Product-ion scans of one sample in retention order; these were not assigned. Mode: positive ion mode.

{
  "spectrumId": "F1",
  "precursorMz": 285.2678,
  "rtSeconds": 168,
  "mz": [80.0211,92.0235,93.0275,108.0199,109.0231,110.0356,129.9942,131.9914,155.9914,156.9951],
  "intensity": [4,54,2,100,7,4,11,3,98,6]
}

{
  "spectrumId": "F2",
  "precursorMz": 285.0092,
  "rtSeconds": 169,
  "mz": [65.0100,92.0234,93.0258,108.0201,109.0232,110.0348,120.0327,129.9947,155.9911,156.9944],
  "intensity": [4,77,5,100,7,6,3,10,100,7]
}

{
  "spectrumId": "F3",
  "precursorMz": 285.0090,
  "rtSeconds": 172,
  "mz": [92.0231,93.0286,108.0196,109.0227,120.0237,129.9957,150.9874,155.9916,156.9957,164.0531],
  "intensity": [45,6,47,6,6,6,7,100,10,8]
}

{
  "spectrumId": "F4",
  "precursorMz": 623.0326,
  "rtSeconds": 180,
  "mz": [331.9453,393.9643,415.9680,455.9837,475.9904,477.9866,540.0042,541.0071,558.0157,623.0318],
  "intensity": [10,17,11,15,15,30,85,10,25,100]
}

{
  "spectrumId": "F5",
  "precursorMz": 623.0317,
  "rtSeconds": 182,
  "mz": [331.9453,393.9637,413.9717,415.9661,455.9836,475.9904,477.9869,540.0042,558.0154,623.0317],
  "intensity": [9,17,11,12,14,17,27,78,27,100]
}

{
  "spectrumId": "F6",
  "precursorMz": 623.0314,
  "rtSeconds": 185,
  "mz": [393.9644,413.9708,415.9679,455.9816,475.9894,477.9854,540.0040,541.0058,558.0145,623.0318],
  "intensity": [16,9,11,15,16,30,74,9,24,100]
}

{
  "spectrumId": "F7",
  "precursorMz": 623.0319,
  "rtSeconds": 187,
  "mz": [393.9638,413.9707,415.9680,455.9834,475.9902,477.9859,540.0045,541.0063,558.0145,623.0316],
  "intensity": [20,11,12,16,17,30,82,9,26,100]
}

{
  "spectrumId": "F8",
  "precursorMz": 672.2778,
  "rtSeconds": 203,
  "mz": [229.0496,424.1575,426.1505,427.1523,452.1494,454.1461,455.1500,456.1485,472.1593,672.2794],
  "intensity": [3,5,40,7,8,100,24,6,16,26]
}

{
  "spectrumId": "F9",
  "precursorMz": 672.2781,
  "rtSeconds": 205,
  "mz": [227.0323,229.0455,304.0622,426.1495,427.1436,452.1495,454.1451,455.1487,472.1540,672.2780],
  "intensity": [8,6,6,37,9,6,100,22,17,17]
}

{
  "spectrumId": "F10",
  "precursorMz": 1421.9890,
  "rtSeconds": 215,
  "mz": [181.0697,1421.9866],
  "intensity": [5,100]
}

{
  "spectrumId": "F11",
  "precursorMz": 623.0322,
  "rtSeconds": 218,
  "mz": [393.9636,413.9709,415.9663,455.9841,475.9893,477.9856,540.0038,541.0071,558.0157,623.0314],
  "intensity": [16,10,11,17,18,31,88,10,27,100]
}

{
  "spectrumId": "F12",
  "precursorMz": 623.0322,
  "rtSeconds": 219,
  "mz": [393.9650,413.9703,415.9673,455.9833,475.9903,477.9863,540.0037,541.0064,558.0154,623.0321],
  "intensity": [17,10,12,17,16,29,79,9,27,100]
}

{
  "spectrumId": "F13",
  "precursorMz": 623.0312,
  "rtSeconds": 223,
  "mz": [331.9447,393.9635,413.9713,415.9658,455.9844,475.9896,477.9862,540.0046,558.0157,623.0318],
  "intensity": [10,16,10,10,13,16,29,74,24,100]
}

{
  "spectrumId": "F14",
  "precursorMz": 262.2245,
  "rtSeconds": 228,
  "mz": [88.0494,118.0629,122.0595,214.2012,215.2041,244.2108,262.2247],
  "intensity": [16,5,2,100,16,5,34]
}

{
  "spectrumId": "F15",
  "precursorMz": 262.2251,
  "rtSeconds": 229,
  "mz": [88.0493,118.0642,214.2010,215.2029,262.2230],
  "intensity": [21,11,100,10,30]
}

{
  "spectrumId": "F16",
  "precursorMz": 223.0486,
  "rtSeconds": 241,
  "mz": [84.9327,152.0489,157.0057,176.9646,190.9833,191.9854,207.0167,208.0137,208.9964,209.9957],
  "intensity": [8,5,5,9,54,7,76,10,100,8]
}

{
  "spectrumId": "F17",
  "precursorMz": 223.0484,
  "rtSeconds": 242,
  "mz": [73.0191,164.9676,190.9844,191.9844,192.9817,207.0160,208.0176,208.9949,209.9955,210.9957],
  "intensity": [6,6,70,19,9,96,13,100,20,11]
}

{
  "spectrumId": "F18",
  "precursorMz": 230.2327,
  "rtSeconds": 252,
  "mz": [71.0590,125.0744,155.9497,186.9786,212.2206,230.2332],
  "intensity": [6,5,5,5,31,100]
}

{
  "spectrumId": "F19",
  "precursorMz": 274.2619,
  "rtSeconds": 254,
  "mz": [70.0369,88.0495,102.0664,106.0614,230.2331,256.2509,257.2552,274.2621],
  "intensity": [6,8,6,12,7,14,5,100]
}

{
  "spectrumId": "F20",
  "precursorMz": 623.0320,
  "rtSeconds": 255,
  "mz": [331.9452,393.9637,413.9709,415.9663,455.9835,475.9892,477.9846,540.0038,558.0165,623.0319],
  "intensity": [10,19,12,10,15,17,32,74,27,100]
}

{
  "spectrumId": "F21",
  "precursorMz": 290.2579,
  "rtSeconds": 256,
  "mz": [88.0494,89.0521,104.0497,118.0617,119.0642,242.2328,243.2356,272.2495,290.2584],
  "intensity": [31,3,3,14,4,100,13,8,35]
}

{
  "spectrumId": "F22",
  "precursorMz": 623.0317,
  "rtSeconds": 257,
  "mz": [393.9642,413.9711,415.9655,455.9820,475.9899,477.9861,540.0035,541.0085,558.0146,623.0323],
  "intensity": [16,11,10,17,19,32,83,11,25,100]
}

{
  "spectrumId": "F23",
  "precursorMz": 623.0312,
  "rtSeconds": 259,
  "mz": [393.9639,413.9726,415.9656,455.9836,475.9900,477.9857,540.0042,541.0065,558.0145,623.0322],
  "intensity": [20,10,11,14,15,28,76,10,24,100]
}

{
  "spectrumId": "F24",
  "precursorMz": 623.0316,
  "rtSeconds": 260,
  "mz": [393.9640,413.9722,415.9675,455.9817,475.9893,477.9874,540.0048,541.0060,558.0158,623.0319],
  "intensity": [17,13,13,15,19,29,85,10,26,100]
}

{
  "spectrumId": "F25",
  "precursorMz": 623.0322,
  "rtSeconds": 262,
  "mz": [331.9460,393.9642,413.9708,415.9661,455.9827,475.9896,477.9851,540.0045,558.0165,623.0323],
  "intensity": [11,19,10,13,14,17,29,77,25,100]
}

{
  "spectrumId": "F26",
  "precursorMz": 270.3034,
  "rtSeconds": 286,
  "mz": [100.9655,102.1026,114.8922,184.1882,186.2037,187.2067,270.3033],
  "intensity": [1,3,1,1,32,4,100]
}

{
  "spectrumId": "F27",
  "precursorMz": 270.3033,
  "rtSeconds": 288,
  "mz": [76.9768,102.1034,130.9791,184.1906,186.2052,187.2086,270.3029],
  "intensity": [2,3,3,5,21,3,100]
}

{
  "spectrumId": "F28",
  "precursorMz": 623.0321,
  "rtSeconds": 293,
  "mz": [331.9444,393.9645,413.9720,415.9653,455.9826,475.9895,477.9853,540.0041,558.0148,623.0317],
  "intensity": [9,18,12,12,12,17,30,78,29,100]
}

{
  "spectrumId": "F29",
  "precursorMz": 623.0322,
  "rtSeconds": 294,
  "mz": [393.9634,413.9698,415.9668,455.9826,475.9886,477.9858,540.0043,541.0053,558.0147,623.0316],
  "intensity": [17,12,11,14,16,26,81,10,25,100]
}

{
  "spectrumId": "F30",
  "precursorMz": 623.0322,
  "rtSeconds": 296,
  "mz": [331.9446,393.9652,415.9665,455.9822,475.9897,477.9855,540.0040,541.0059,558.0156,623.0318],
  "intensity": [10,16,9,12,14,30,75,9,24,100]
}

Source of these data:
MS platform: impact HD
Study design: Wild mushroom fruiting bodies collected at a regional mushroom festival were profiled by untargeted LC-MS/MS to catalogue their metabolites. Samples are many different species with no treatment groups; blanks and QC runs are included.
Run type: blank
Dataset: Mount Pisgah Mushrooms 2019 Samples
Tags: Mushrooms, Mount Pisgah
